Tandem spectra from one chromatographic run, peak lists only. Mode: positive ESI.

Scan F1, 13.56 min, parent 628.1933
149.0464(8)
223.0635(50)
224.0651(10)
225.0439(35)
266.9990(12)
281.0527(15)
285.0101(42)
286.0099(15)
299.0623(49)
300.0639(13)
341.0174(11)
355.0701(100)
356.0723(42)
357.0663(16)
359.0308(23)
360.0288(11)
371.1016(11)
429.0872(9)

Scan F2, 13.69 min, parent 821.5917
171.0816(5)
184.0767(6)
405.3279(5)
821.5941(100)

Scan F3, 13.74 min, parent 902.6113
135.1166(3)
147.1136(3)
195.0978(3)
215.1843(3)
339.2636(14)
340.2700(4)
357.2775(12)
358.2891(3)
382.2038(3)
490.2907(3)
492.3102(100)
493.3152(33)
494.3145(4)
510.3214(4)
849.5830(2)
866.5892(4)
867.5967(3)
884.6067(4)

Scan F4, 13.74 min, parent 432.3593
109.0998(4)
135.0787(4)
151.0759(37)
152.0846(14)
163.0778(3)
163.1072(4)
164.0827(26)
165.0905(7)
172.0905(4)
173.0976(4)
175.0719(6)
177.0907(5)
189.0913(13)
190.1046(3)
191.1068(100)
192.1075(14)
203.1035(5)
205.1212(7)

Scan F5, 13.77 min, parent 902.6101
215.1788(2)
229.1584(2)
236.0907(4)
321.2574(4)
339.2680(18)
340.2706(4)
357.2775(8)
358.2765(2)
492.3103(100)
493.3130(32)
494.3176(6)
510.3195(5)
848.5870(3)
849.5817(2)
866.5974(3)
867.5933(2)
884.6033(3)
902.6217(3)

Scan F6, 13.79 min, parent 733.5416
107.0855(2)
109.0997(3)
184.0732(100)
185.0773(8)
237.1463(3)
245.1884(3)
264.2677(3)
268.1189(3)
309.2545(3)
399.3046(3)
449.2444(3)
731.4968(5)
731.5422(4)
733.5453(57)

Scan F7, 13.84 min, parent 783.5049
123.0481(1)
124.9991(2)
184.0738(100)
185.0744(7)
203.0517(1)
233.1912(2)
251.1248(1)
290.2537(1)
307.2263(2)
311.2614(2)
335.2527(1)
362.3062(2)
391.2498(2)
505.2863(3)
506.2785(3)
519.2922(4)
520.2980(2)
783.5022(21)

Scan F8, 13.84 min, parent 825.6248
147.1221(2)
184.0738(6)
243.2086(4)
287.2033(3)
303.2365(3)
357.2800(13)
358.2900(2)
359.2812(4)
379.3001(3)
397.2553(4)
397.3102(100)
398.2678(5)
398.3111(15)
399.3128(3)
414.1761(3)
415.3219(4)
771.6038(3)
779.4415(2)

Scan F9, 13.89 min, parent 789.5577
95.0871(2)
149.1335(3)
177.0558(2)
184.0722(14)
277.1763(2)
291.2071(2)
321.2321(2)
357.2713(2)
397.2656(5)
415.2545(2)
415.2827(4)
416.2836(2)
497.3091(2)
786.6189(2)
787.5141(2)
789.5612(100)

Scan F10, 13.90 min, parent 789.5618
184.0718(4)
255.0907(1)
341.1673(1)
357.2677(1)
358.2834(3)
359.2883(1)
363.3110(1)
397.1907(1)
397.2698(5)
398.2658(1)
415.2801(5)
416.2778(1)
434.2988(1)
531.3922(1)
664.5332(1)
787.1595(1)
787.5514(1)
789.5620(100)

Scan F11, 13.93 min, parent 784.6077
125.0014(2)
175.1551(3)
184.0736(100)
185.0776(6)
215.1710(4)
217.1974(2)
229.1945(2)
243.2073(2)
247.1664(2)
321.2593(3)
339.2715(5)
340.2654(2)
357.2785(69)
358.2827(31)
359.2821(4)
375.2906(2)
502.2677(2)
713.5563(5)

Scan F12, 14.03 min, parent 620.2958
393.9714(8)
413.9787(5)
415.9724(5)
455.9878(7)
459.2161(5)
460.2221(6)
461.2325(8)
475.9947(9)
477.9883(16)
533.2538(7)
540.0060(37)
558.0178(12)
561.2851(100)
562.2883(36)
563.2876(5)
575.2624(4)
593.2776(12)
594.2799(5)

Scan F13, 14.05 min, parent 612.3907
149.1361(7)
181.0789(9)
182.0487(100)
183.0570(15)
194.0480(21)
196.0630(32)
250.1108(44)
251.1145(5)
352.1356(6)
355.0682(5)
496.3181(6)
497.4191(7)
544.3309(38)
545.3298(18)
546.3398(6)
556.3348(35)
557.3270(13)
612.3912(56)

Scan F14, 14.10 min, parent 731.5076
159.1167(4)
161.1310(4)
184.0737(100)
185.0756(9)
189.1272(4)
201.1640(3)
215.1774(5)
230.1996(4)
249.1785(3)
275.1978(4)
277.2156(3)
321.2578(3)
339.2655(10)
357.2772(16)
414.2966(15)
415.3050(6)
713.4866(3)
731.5019(3)

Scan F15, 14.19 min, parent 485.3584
109.0198(4)
127.0382(4)
151.0771(7)
157.0168(6)
165.0235(5)
181.0062(4)
185.0118(5)
188.9725(11)
190.9659(9)
213.0021(5)
213.0413(6)
215.0231(5)
225.0433(5)
313.2747(7)
332.1577(11)
335.2638(5)
483.3491(6)
485.3585(100)

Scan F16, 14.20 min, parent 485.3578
162.9753(5)
171.0333(5)
174.9888(6)
181.0121(9)
185.0121(6)
188.9673(10)
197.0159(6)
203.0186(6)
214.9869(5)
225.0457(5)
227.0556(6)
232.9982(5)
244.9972(7)
271.0801(5)
287.1360(6)
313.2607(5)
332.1596(11)
485.3587(100)

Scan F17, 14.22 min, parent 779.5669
95.0814(4)
109.0680(4)
109.1025(5)
184.0737(100)
195.1002(4)
203.1798(3)
208.0690(4)
245.2250(3)
261.2222(4)
263.2458(5)
331.2628(3)
337.2704(17)
339.2672(4)
356.1888(4)
363.2879(4)
464.2866(38)
465.2864(6)
653.4735(4)

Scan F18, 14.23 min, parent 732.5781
124.9988(4)
135.1207(4)
147.1182(4)
158.0777(5)
161.1340(8)
184.0722(100)
186.0765(4)
203.1794(5)
215.1802(6)
229.1579(4)
265.2522(4)
297.2141(5)
304.1945(4)
321.2501(8)
339.2632(16)
340.2729(5)
414.3001(55)
415.3037(13)

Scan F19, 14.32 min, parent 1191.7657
261.2252(8)
335.1566(12)
335.2593(58)
336.1549(7)
336.2596(5)
337.1427(8)
409.1854(7)
479.1911(7)
497.3111(100)
498.3166(30)
499.3175(6)
571.2407(7)
803.4969(6)
803.9961(5)
831.4578(36)
832.4524(14)
833.4514(17)
834.4510(6)

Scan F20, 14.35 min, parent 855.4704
159.1262(7)
266.1351(4)
309.1314(6)
391.1250(5)
445.3119(4)
457.2199(4)
519.2930(20)
520.2955(5)
794.5499(5)
797.4095(4)
797.5160(100)
798.4310(6)
798.5261(33)
799.5159(17)
800.5344(8)

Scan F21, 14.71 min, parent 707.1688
123.1133(4)
163.0758(5)
184.0742(25)
223.0632(9)
225.0638(7)
227.0413(5)
285.0120(5)
287.0000(5)
297.0871(4)
299.0586(8)
301.0602(6)
355.0670(7)
357.0716(11)
431.0587(4)
495.2679(9)
551.3286(7)
607.3796(5)
707.1711(100)

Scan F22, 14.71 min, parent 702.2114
184.0721(30)
223.0639(46)
225.0443(30)
281.0511(17)
285.0094(38)
297.0814(15)
299.0602(64)
300.0642(11)
341.0139(10)
355.0677(100)
356.0686(40)
357.0706(11)
359.0289(43)
361.0273(8)
371.0995(18)
372.0988(9)
429.0902(18)
430.0874(7)

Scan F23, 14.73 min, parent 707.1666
184.0735(3)
223.0622(5)
224.0638(3)
225.0443(4)
281.0522(3)
285.0098(4)
287.0093(4)
299.0599(8)
300.0649(4)
301.0584(6)
355.0705(8)
356.0687(5)
357.0663(11)
358.0679(4)
359.0276(3)
361.0277(6)
362.0241(3)
707.1690(100)

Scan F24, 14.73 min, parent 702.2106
223.0636(52)
224.0645(11)
225.0432(19)
281.0515(14)
285.0102(37)
286.0097(11)
297.0825(9)
299.0612(55)
300.0640(13)
341.0176(16)
355.0698(100)
356.0698(34)
357.0665(15)
359.0267(52)
360.0268(12)
371.1003(16)
429.0883(21)
430.0882(9)

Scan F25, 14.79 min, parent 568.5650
95.0884(5)
102.0917(5)
161.1014(6)
191.0653(5)
225.1651(5)
281.2857(5)
282.2786(11)
283.2639(54)
284.2931(83)
285.2960(23)
302.3019(13)
309.1704(5)
310.3062(8)
311.2915(100)
312.3250(66)
313.3267(15)
479.3148(5)
568.5662(80)

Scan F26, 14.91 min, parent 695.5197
190.1217(3)
215.1805(4)
221.1186(3)
265.1010(3)
317.2173(3)
323.2450(3)
395.2544(7)
401.2792(4)
419.2412(4)
495.2597(3)
583.3063(2)
693.5517(4)
695.5201(100)

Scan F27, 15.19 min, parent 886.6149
304.1602(6)
323.2701(7)
330.1759(6)
341.2793(7)
357.2764(20)
492.2715(5)
492.3050(8)
494.2715(5)
494.3276(100)
495.3329(27)
496.3294(4)
686.4357(7)
886.6100(8)

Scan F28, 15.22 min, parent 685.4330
685.2976(2)
685.4348(100)

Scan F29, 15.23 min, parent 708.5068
184.0745(6)
439.2031(20)
440.2024(9)
495.2653(87)
496.2677(38)
497.2716(6)
551.2664(7)
551.3272(100)
552.3297(47)
553.3390(5)
607.3893(77)
608.3945(37)
609.3751(4)
609.4083(8)
647.4201(7)
663.4511(47)
664.4547(29)
665.4590(5)

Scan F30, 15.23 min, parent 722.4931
363.1783(1)
383.1456(1)
439.2107(6)
440.2093(2)
495.2653(36)
496.2720(10)
497.2737(3)
551.3306(33)
552.3323(11)
553.3182(2)
607.3911(21)
608.3937(10)
609.3954(2)
663.4589(10)
664.4611(5)
685.3483(4)
685.4337(100)
686.4415(4)

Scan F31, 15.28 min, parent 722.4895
383.1444(1)
439.2024(10)
440.2096(3)
495.2658(52)
496.2687(17)
497.2708(3)
551.3283(51)
552.3322(19)
553.3348(3)
607.3910(37)
608.3926(16)
609.3980(3)
663.3552(1)
663.4536(18)
664.4536(9)
665.4604(2)
685.4341(100)
686.4337(2)

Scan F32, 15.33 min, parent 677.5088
195.1363(10)
247.1693(6)
261.1826(10)
265.2500(8)
339.2666(9)
357.2779(72)
358.2819(16)
435.2828(11)
439.2010(24)
495.2647(100)
496.2691(19)
551.3278(92)
552.3301(14)
590.4783(15)
607.3895(69)
608.3864(15)
663.4568(34)
677.5047(63)

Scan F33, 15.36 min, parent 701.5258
184.0707(30)
208.0383(4)
224.0580(4)
259.2090(4)
323.2581(5)
324.2511(7)
335.1628(4)
401.2075(5)
401.2668(100)
402.2672(23)
403.2683(5)
439.1979(4)
495.2530(8)
698.5396(25)
699.4829(6)
699.5411(13)
699.6235(5)
701.5320(87)

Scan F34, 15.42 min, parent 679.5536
113.0604(6)
301.2478(13)
357.2786(6)
358.2775(4)
383.1448(5)
439.2057(24)
440.2079(6)
495.2646(97)
496.2673(37)
551.3286(100)
552.3301(39)
553.3374(6)
607.3906(76)
608.3936(20)
663.4568(33)
664.4614(13)
677.5009(14)
677.5480(5)

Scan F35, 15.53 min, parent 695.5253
195.0967(5)
213.0476(5)
301.2481(7)
321.2391(48)
322.2399(11)
337.1680(5)
357.2830(5)
401.2670(20)
403.1735(6)
481.2137(5)
513.2253(5)
569.2958(14)
597.4876(5)
607.3823(6)
625.3687(11)
681.4230(6)
693.5231(6)
695.5217(100)

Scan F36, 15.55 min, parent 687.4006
685.4338(100)
685.5528(2)

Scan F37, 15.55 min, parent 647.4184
108.0805(5)
145.0977(5)
177.1655(5)
183.0506(5)
213.1654(6)
218.1936(5)
423.1742(10)
424.1798(6)
430.3860(9)
479.2392(18)
480.2376(11)
519.3815(5)
535.3001(18)
536.3005(7)
591.3640(12)
592.3646(6)
645.4990(12)
647.4196(100)

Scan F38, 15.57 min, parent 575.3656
109.1034(5)
124.0043(4)
137.0585(4)
153.0505(5)
183.0700(5)
209.0557(58)
221.0789(6)
334.2393(21)
335.2488(9)
352.2470(12)
475.3475(100)
476.3562(36)
573.4464(7)
573.4928(9)

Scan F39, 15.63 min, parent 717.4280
228.1429(10)
402.2895(20)
414.3036(21)
416.3003(14)
417.3185(12)
441.2256(10)
481.2532(10)
497.2805(34)
498.2814(14)
669.4017(96)
670.4056(69)
671.4116(21)
687.4173(13)
702.4010(100)
703.4106(52)
704.4005(12)
715.5416(15)
717.4277(22)

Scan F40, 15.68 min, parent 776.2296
223.0637(37)
225.0422(14)
281.0497(20)
285.0088(18)
286.0128(10)
297.0828(10)
299.0614(52)
300.0620(8)
355.0703(100)
356.0670(26)
357.0674(18)
359.0284(44)
360.0294(14)
371.1011(35)
372.1041(9)
373.0819(11)
429.0908(13)
702.3879(8)

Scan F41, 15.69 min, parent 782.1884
184.0734(11)
223.0613(7)
225.0531(7)
285.0110(6)
299.0593(6)
300.0573(8)
301.0597(6)
355.0727(14)
356.0707(8)
357.0669(14)
358.0705(12)
359.0310(6)
360.0279(6)
361.0298(5)
372.1068(6)
373.0953(6)
431.0832(6)
782.1863(100)

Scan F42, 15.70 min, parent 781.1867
184.0721(7)
223.0633(7)
225.0533(6)
281.0545(7)
285.0098(11)
287.0054(7)
299.0646(13)
300.0638(7)
301.0600(10)
355.0708(18)
356.0694(20)
357.0679(27)
358.0679(9)
359.0275(12)
360.0288(7)
361.0238(10)
372.1044(7)
781.1844(100)

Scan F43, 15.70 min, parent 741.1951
149.0438(15)
167.0563(27)
225.0453(20)
239.0963(24)
281.0511(29)
285.0060(13)
299.0606(100)
301.0615(15)
341.0168(25)
344.9812(19)
355.0699(23)
359.0268(67)
415.0348(29)
461.2861(21)
591.3503(14)
647.4221(17)
648.4156(17)
739.5457(48)

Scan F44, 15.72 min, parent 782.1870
184.0740(6)
223.0670(7)
225.0559(4)
287.0075(6)
299.0636(9)
300.0627(6)
301.0651(4)
355.0682(11)
356.0681(9)
357.0669(22)
358.0661(8)
359.0633(4)
361.0275(12)
372.1002(5)
373.1009(5)
417.0318(5)
431.0923(5)
782.1893(100)

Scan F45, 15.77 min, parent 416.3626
119.0873(18)
122.0694(4)
123.0734(4)
138.0684(5)
150.0670(20)
151.0762(100)
156.0848(3)
163.0760(3)
164.0809(5)
177.0893(3)
191.1057(31)
213.1158(3)
416.3580(20)

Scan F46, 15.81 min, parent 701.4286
81.0178(4)
107.0524(4)
184.0765(8)
202.1166(3)
235.0995(4)
575.5040(5)
643.5221(6)
644.5098(5)
645.3693(5)
671.3824(16)
699.3837(4)
699.4147(6)
699.5244(12)
701.4333(100)

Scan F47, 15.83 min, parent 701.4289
121.0981(1)
123.0454(1)
184.0742(1)
237.1115(1)
257.2371(1)
277.0623(1)
417.2584(1)
643.5294(1)
645.5211(1)
671.3843(1)
699.4373(1)
699.5204(2)
699.6105(1)
701.4302(100)

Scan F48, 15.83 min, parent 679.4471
377.2660(94)
378.2690(18)
437.1859(26)
439.1997(20)
493.2469(69)
495.2615(66)
549.3082(100)
550.3168(34)
551.3234(56)
552.3326(23)
605.3715(82)
606.3745(51)
607.3860(31)
608.3912(23)
661.4351(54)
662.4407(29)
663.4491(25)
677.5298(97)

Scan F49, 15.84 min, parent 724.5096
439.2025(3)
493.2487(3)
495.2653(11)
496.2676(3)
549.3110(8)
551.3302(9)
552.3294(5)
605.3743(10)
606.3704(3)
607.3873(7)
608.3887(4)
661.4351(7)
662.4341(3)
663.4601(4)
679.4494(4)
685.4357(100)
686.4374(32)
687.4389(5)

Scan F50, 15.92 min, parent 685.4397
497.2629(1)
683.4571(1)
683.5367(3)
685.4342(100)

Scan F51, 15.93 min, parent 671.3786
132.9894(4)
137.0566(4)
189.1239(4)
193.0773(2)
309.2396(3)
414.2952(5)
415.3011(4)
669.4638(3)
671.3859(100)

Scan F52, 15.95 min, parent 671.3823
159.1149(1)
181.0820(1)
197.0786(1)
255.2112(1)
311.1511(1)
333.2497(1)
339.2681(1)
377.2563(1)
414.3021(2)
415.3065(1)
669.4152(1)
671.3829(100)

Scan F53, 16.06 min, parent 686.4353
683.5295(6)
684.5288(2)
686.4387(100)

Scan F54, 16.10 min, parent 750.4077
158.9643(2)
216.1320(2)
313.1367(2)
375.2444(3)
487.1954(2)
653.3315(2)
683.5293(2)
693.3547(4)
694.3583(3)
695.3460(2)
709.3814(100)
710.3856(40)
711.2797(3)
711.3749(41)
712.3857(14)
713.3998(2)
747.5789(2)

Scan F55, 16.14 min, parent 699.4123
185.0748(6)
209.0781(6)
223.1004(5)
281.0873(5)
313.7069(5)
347.2180(5)
375.2543(7)
401.2727(5)
419.2518(14)
536.2971(5)
567.3294(5)
629.4506(8)
671.3926(6)
697.4324(5)
697.4793(8)
697.5388(37)
699.4156(100)

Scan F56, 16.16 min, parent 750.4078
627.4570(2)
653.3145(3)
683.5194(2)
693.3468(4)
694.3657(1)
695.3506(2)
696.3363(1)
709.2153(2)
709.3810(100)
710.1898(2)
710.2972(2)
710.3819(45)
711.2016(1)
711.2994(3)
711.3801(49)
712.3799(13)
713.3777(2)
750.4059(2)

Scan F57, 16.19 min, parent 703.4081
123.0442(5)
277.0551(7)
293.0896(10)
483.2268(11)
645.3702(12)
646.3649(5)
647.3505(4)
655.3488(6)
671.3843(100)
672.3853(32)
673.3853(8)
685.4014(7)
686.4126(5)
699.4099(6)
700.4208(32)
701.3510(12)
701.4313(68)
703.4102(31)

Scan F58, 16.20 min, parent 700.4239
195.1022(4)
419.2611(4)
441.1807(4)
465.2181(4)
481.2437(3)
483.2252(11)
630.4722(4)
631.3085(5)
645.3729(14)
646.3850(4)
647.3538(4)
671.3832(100)
672.3909(20)
685.3939(5)
697.5309(3)
698.5105(4)
698.5664(5)
700.4189(66)

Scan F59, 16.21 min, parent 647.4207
145.1117(5)
267.1198(5)
347.1432(5)
367.0931(5)
423.1713(6)
424.1655(5)
441.2619(5)
479.2389(36)
480.2438(18)
535.1694(6)
535.2966(100)
536.3017(36)
537.2983(11)
591.3606(76)
592.3550(23)
593.3506(5)
645.5053(5)
647.4189(74)

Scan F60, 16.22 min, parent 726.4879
375.2520(2)
495.2586(2)
496.2744(1)
535.2979(4)
536.2993(2)
552.3305(2)
591.3588(9)
592.3660(2)
607.3620(1)
647.4209(17)
648.4213(10)
649.4292(2)
661.4460(2)
685.4348(100)
686.2812(2)
686.3270(1)
686.4384(50)
687.4411(14)

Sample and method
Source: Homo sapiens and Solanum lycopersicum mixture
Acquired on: maXis
Serum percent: 20
Material: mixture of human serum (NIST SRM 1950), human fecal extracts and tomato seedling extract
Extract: 70/30 methanol/water, SPE Oasis HLB
Data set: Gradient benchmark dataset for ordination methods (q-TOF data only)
